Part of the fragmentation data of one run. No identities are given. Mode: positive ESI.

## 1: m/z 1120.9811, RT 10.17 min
{"peaks": [[963.548,66],[964.636,44],[991.581,50],[1003.532,56],[1004.545,28],[1031.562,100],[1032.593,42],[1090.617,32],[1092.607,57],[1093.585,23]]}

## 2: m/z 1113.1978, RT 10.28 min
{"peaks": [[384.108,17],[592.275,14],[596.309,23],[719.411,36],[720.394,17],[884.508,12],[947.492,100],[948.447,36],[967.511,25],[1094.664,12]]}

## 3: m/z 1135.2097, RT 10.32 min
{"peaks": [[977.626,75],[978.607,54],[1005.587,25],[1017.569,100],[1018.521,56],[1036.708,17],[1075.625,17],[1103.595,26],[1106.668,53],[1107.629,38]]}

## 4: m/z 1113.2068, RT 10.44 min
{"peaks": [[578.268,42],[582.289,45],[719.373,54],[947.484,100],[948.472,40],[967.515,49],[981.542,53],[982.506,35],[1094.658,65],[1095.636,39]]}

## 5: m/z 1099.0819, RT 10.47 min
{"peaks": [[473.960,22],[733.343,100],[733.488,26],[778.397,19],[844.342,18],[898.482,25],[933.479,19],[953.498,60],[1037.516,26],[1080.608,21]]}

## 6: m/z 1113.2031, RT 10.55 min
{"peaks": [[370.042,32],[578.270,33],[582.314,42],[719.397,37],[947.454,96],[948.327,32],[967.516,100],[968.511,52],[1094.654,66],[1095.634,52]]}

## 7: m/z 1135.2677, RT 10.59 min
{"peaks": [[977.611,96],[978.608,62],[1005.630,39],[1017.580,100],[1018.583,49],[1031.576,42],[1075.636,22],[1103.624,29],[1106.631,61],[1107.624,29]]}

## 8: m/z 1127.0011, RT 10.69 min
{"peaks": [[384.086,29],[578.262,26],[620.330,24],[733.420,100],[734.386,32],[872.469,24],[961.466,39],[981.537,47],[982.514,31],[1108.614,27]]}

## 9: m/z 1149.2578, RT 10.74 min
{"peaks": [[991.630,89],[992.625,54],[1019.608,37],[1020.582,19],[1031.580,100],[1032.576,55],[1089.649,24],[1117.633,19],[1120.679,51],[1121.701,30]]}

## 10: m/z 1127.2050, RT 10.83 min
{"peaks": [[384.108,37],[578.275,29],[596.280,42],[733.446,46],[961.487,74],[962.474,34],[981.542,100],[982.509,53],[1108.672,62],[1109.656,41]]}

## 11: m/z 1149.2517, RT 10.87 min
{"peaks": [[991.648,71],[992.620,45],[1019.577,26],[1020.601,15],[1031.595,100],[1032.568,60],[1089.626,22],[1117.647,23],[1120.711,48],[1121.669,24]]}

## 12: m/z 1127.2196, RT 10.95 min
{"peaks": [[384.078,35],[578.255,28],[596.328,43],[705.355,38],[733.424,36],[961.500,70],[981.527,100],[982.523,56],[1108.632,46],[1109.657,36]]}

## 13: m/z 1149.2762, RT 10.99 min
{"peaks": [[991.640,68],[992.624,45],[993.639,19],[1019.609,31],[1031.619,100],[1032.573,57],[1089.667,24],[1117.632,19],[1120.680,51],[1121.709,35]]}

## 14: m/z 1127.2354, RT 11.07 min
{"peaks": [[384.086,39],[578.308,26],[596.350,49],[705.388,29],[733.412,42],[961.507,67],[981.528,100],[982.499,51],[1108.655,53],[1109.664,38]]}

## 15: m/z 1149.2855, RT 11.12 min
{"peaks": [[991.652,95],[992.643,60],[1019.626,33],[1031.583,100],[1032.547,52],[1050.643,19],[1117.633,23],[1118.654,21],[1120.671,61],[1121.626,26]]}

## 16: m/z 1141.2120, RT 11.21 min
{"peaks": [[384.062,33],[592.309,36],[596.294,22],[610.363,27],[719.399,36],[747.442,29],[975.496,64],[995.543,100],[996.512,34],[1122.696,45]]}

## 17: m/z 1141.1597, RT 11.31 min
{"peaks": [[384.056,37],[592.274,37],[610.354,49],[620.351,32],[975.500,98],[976.497,32],[995.538,100],[996.506,42],[1122.700,51],[1123.661,28]]}

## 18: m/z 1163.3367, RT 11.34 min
{"peaks": [[868.320,45],[869.550,47],[1015.880,48],[1046.273,53],[1046.657,54],[1080.931,45],[1082.539,49],[1161.270,45],[1161.663,51],[1163.344,100]]}

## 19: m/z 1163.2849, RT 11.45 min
{"peaks": [[1005.670,77],[1006.636,58],[1007.613,26],[1031.613,24],[1033.622,51],[1045.620,100],[1046.581,66],[1131.693,36],[1134.705,67],[1135.727,41]]}

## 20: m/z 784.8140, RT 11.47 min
{"peaks": [[387.147,24],[392.881,28],[501.214,55],[527.159,100],[599.408,28],[665.370,41],[737.343,27],[766.465,90],[767.291,48],[782.653,36]]}

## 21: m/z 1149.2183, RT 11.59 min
{"peaks": [[991.638,78],[992.622,42],[993.651,19],[1019.634,29],[1031.616,100],[1032.590,51],[1089.636,20],[1117.655,25],[1120.677,48],[1121.645,28]]}

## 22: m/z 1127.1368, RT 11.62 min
{"peaks": [[384.068,25],[578.259,20],[596.301,27],[705.411,20],[733.392,28],[961.469,61],[981.526,100],[982.464,33],[1108.703,43],[1109.608,24]]}

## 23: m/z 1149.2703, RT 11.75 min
{"peaks": [[991.642,72],[992.634,46],[1019.634,24],[1031.600,100],[1032.554,48],[1089.625,21],[1090.607,20],[1117.667,30],[1120.664,53],[1121.679,29]]}

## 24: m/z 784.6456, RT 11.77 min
{"peaks": [[501.119,20],[502.160,15],[503.214,18],[527.178,100],[528.201,41],[599.396,49],[618.136,70],[619.169,100],[620.174,51],[767.347,19]]}

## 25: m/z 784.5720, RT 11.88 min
{"peaks": [[501.287,40],[505.117,26],[527.229,100],[528.299,35],[599.458,69],[701.127,23],[765.605,19],[766.543,25],[767.239,24],[782.407,27]]}

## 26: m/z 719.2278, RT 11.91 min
{"peaks": [[335.076,13],[337.069,73],[349.083,17],[405.006,100],[406.081,19],[673.407,14],[699.356,24],[700.427,13],[701.283,9],[702.310,15]]}

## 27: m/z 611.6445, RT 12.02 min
{"peaks": [[297.040,28],[298.010,4],[299.050,100],[300.065,21],[317.094,9],[333.025,3],[335.017,88],[335.961,12],[336.127,3],[337.015,16]]}

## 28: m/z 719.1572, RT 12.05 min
{"peaks": [[335.117,14],[336.014,9],[337.016,100],[338.024,20],[403.050,6],[405.077,12],[473.251,5],[637.982,5],[699.369,5],[701.390,7]]}

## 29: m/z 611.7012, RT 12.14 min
{"peaks": [[297.012,35],[299.016,100],[300.006,19],[300.997,13],[317.036,32],[333.030,46],[334.027,41],[335.074,67],[336.022,19],[337.056,23]]}

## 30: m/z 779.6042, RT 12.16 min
{"peaks": [[297.139,48],[337.030,37],[382.973,37],[401.061,44],[505.236,83],[597.427,54],[606.335,46],[678.196,46],[761.307,59],[762.374,100]]}

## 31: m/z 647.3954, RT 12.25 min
{"peaks": [[212.803,39],[310.897,43],[328.971,51],[331.124,55],[332.084,46],[336.998,31],[347.043,35],[384.981,48],[441.103,86],[591.313,100]]}

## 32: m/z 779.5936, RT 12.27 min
{"peaks": [[482.203,52],[484.054,45],[523.132,44],[597.377,100],[696.803,49],[698.195,59],[721.379,49],[749.462,48],[761.441,47],[762.146,66]]}

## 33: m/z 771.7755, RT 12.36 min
{"peaks": [[295.054,7],[467.137,8],[489.171,59],[490.227,17],[515.256,100],[516.215,39],[599.420,48],[600.454,23],[685.414,15],[754.497,8]]}

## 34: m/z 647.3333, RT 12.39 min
{"peaks": [[291.001,20],[328.984,16],[346.916,25],[385.085,32],[386.037,22],[441.047,100],[441.876,14],[485.138,46],[591.267,52],[630.595,18]]}

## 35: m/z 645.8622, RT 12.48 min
{"peaks": [[317.056,6],[319.056,7],[331.074,100],[332.090,23],[333.075,68],[334.069,9],[335.055,65],[336.073,16],[337.042,57],[338.063,9]]}

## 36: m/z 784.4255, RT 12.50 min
{"peaks": [[501.219,39],[527.208,100],[599.449,58],[600.255,27],[618.182,81],[619.176,28],[620.201,40],[700.266,56],[701.216,26],[702.252,26]]}

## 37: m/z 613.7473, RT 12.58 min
{"peaks": [[299.066,42],[300.082,11],[301.036,46],[302.077,9],[317.037,13],[319.072,5],[335.080,100],[335.999,16],[337.052,29],[338.090,6]]}

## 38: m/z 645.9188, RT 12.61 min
{"peaks": [[290.987,22],[331.033,49],[333.142,38],[335.040,53],[337.129,53],[347.052,26],[384.962,41],[441.096,100],[485.230,30],[591.278,87]]}

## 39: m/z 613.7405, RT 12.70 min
{"peaks": [[255.099,33],[256.216,15],[283.143,45],[284.141,19],[299.048,73],[301.089,44],[317.033,18],[335.021,100],[336.047,15],[337.036,35]]}

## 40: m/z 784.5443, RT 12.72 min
{"peaks": [[501.228,46],[502.226,16],[527.218,100],[528.248,41],[577.383,12],[578.462,7],[599.398,55],[600.300,8],[765.505,8],[782.598,9]]}

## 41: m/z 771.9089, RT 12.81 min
{"peaks": [[489.166,68],[490.198,23],[515.217,100],[516.166,27],[599.424,52],[600.398,16],[681.356,19],[696.433,16],[752.469,36],[753.446,26]]}

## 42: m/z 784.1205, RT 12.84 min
{"peaks": [[501.185,35],[502.152,7],[527.208,100],[528.230,32],[529.287,7],[577.500,10],[599.381,34],[600.431,17],[764.491,5],[766.471,5]]}

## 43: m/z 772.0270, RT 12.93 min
{"peaks": [[489.157,40],[490.171,23],[515.224,100],[516.286,45],[517.201,8],[577.529,13],[599.420,37],[600.363,27],[752.573,13],[753.481,8]]}

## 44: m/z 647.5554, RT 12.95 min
{"peaks": [[234.900,15],[329.001,23],[333.025,65],[337.044,55],[346.956,22],[385.028,36],[441.096,100],[442.089,28],[591.214,48],[592.421,23]]}

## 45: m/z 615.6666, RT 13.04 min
{"peaks": [[301.075,65],[302.101,11],[319.081,14],[320.106,3],[337.065,100],[338.080,19]]}

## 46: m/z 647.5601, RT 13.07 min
{"peaks": [[290.944,27],[333.050,51],[334.045,22],[337.069,75],[385.020,24],[441.056,100],[442.028,34],[591.234,50],[592.284,21],[593.317,20]]}

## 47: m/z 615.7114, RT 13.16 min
{"peaks": [[296.088,3],[301.048,59],[302.053,17],[318.821,5],[319.114,13],[334.990,3],[336.071,4],[337.064,100],[338.164,16],[575.147,3]]}

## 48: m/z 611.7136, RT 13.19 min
{"peaks": [[211.866,10],[283.134,38],[289.022,11],[315.009,11],[317.073,100],[332.995,47],[335.086,24],[337.016,9],[592.444,9],[594.366,9]]}

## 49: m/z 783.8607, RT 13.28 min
{"peaks": [[339.049,21],[501.220,40],[503.067,57],[504.211,21],[505.198,20],[527.207,100],[528.205,42],[599.393,62],[682.246,20],[765.489,30]]}

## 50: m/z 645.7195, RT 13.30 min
{"peaks": [[272.999,43],[316.961,41],[328.976,38],[333.074,46],[334.952,31],[365.027,42],[367.085,100],[384.943,49],[440.993,84],[591.327,32]]}

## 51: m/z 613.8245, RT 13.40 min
{"peaks": [[301.128,18],[317.033,81],[318.045,16],[318.971,26],[332.964,28],[334.065,15],[335.027,100],[336.049,45],[337.079,20],[583.397,10]]}

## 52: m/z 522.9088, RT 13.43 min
{"peaks": [[268.116,10],[270.179,100],[271.126,9],[298.231,98],[299.121,10],[299.343,21],[380.272,20],[451.084,18],[474.741,11],[503.178,11]]}

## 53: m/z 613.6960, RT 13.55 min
{"peaks": [[332.984,28],[336.104,56],[336.994,100],[338.168,23],[477.272,26],[531.423,35],[547.429,32],[583.428,42],[595.399,22],[596.272,24]]}

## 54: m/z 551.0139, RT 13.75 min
{"peaks": [[268.084,4],[296.186,2],[298.156,100],[298.347,14],[299.097,18],[313.147,4],[377.117,4],[521.397,7]]}

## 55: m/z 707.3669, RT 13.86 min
{"peaks": [[283.296,49],[405.241,42],[424.959,60],[556.303,74],[624.121,42],[626.251,100],[680.553,51],[687.520,46],[689.209,47],[705.573,70]]}

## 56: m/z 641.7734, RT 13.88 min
{"peaks": [[308.959,38],[312.991,22],[340.868,19],[364.947,24],[503.060,27],[584.397,19],[623.012,66],[623.449,100],[624.322,79],[624.509,19]]}

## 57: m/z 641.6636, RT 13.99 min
{"peaks": [[257.960,50],[273.084,33],[360.085,41],[400.053,54],[560.429,100],[573.085,40],[577.491,70],[623.366,44],[623.576,50],[624.337,36]]}

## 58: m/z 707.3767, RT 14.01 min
{"peaks": [[284.303,37],[309.153,48],[366.941,37],[408.967,47],[453.179,37],[653.305,35],[671.459,64],[673.365,38],[693.343,35],[705.538,100]]}

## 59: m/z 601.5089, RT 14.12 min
{"peaks": [[212.772,65],[293.053,70],[317.897,100],[335.304,62],[430.178,92],[475.272,61],[491.462,71],[582.442,83],[582.627,78],[583.304,88]]}

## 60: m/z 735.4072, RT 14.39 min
{"peaks": [[385.052,23],[386.094,9],[501.202,100],[502.148,47],[517.213,9],[519.189,58],[520.126,30],[652.759,12],[653.255,84],[654.319,73]]}

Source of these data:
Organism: Fungi
Instrument: amaZon X
Preparation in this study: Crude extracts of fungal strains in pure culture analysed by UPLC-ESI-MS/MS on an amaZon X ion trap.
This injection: method: UPLC-ESI-MS/MS, amaZon X; setting: root endosphere isolate; material: crude extract of pure fungal culture
Project: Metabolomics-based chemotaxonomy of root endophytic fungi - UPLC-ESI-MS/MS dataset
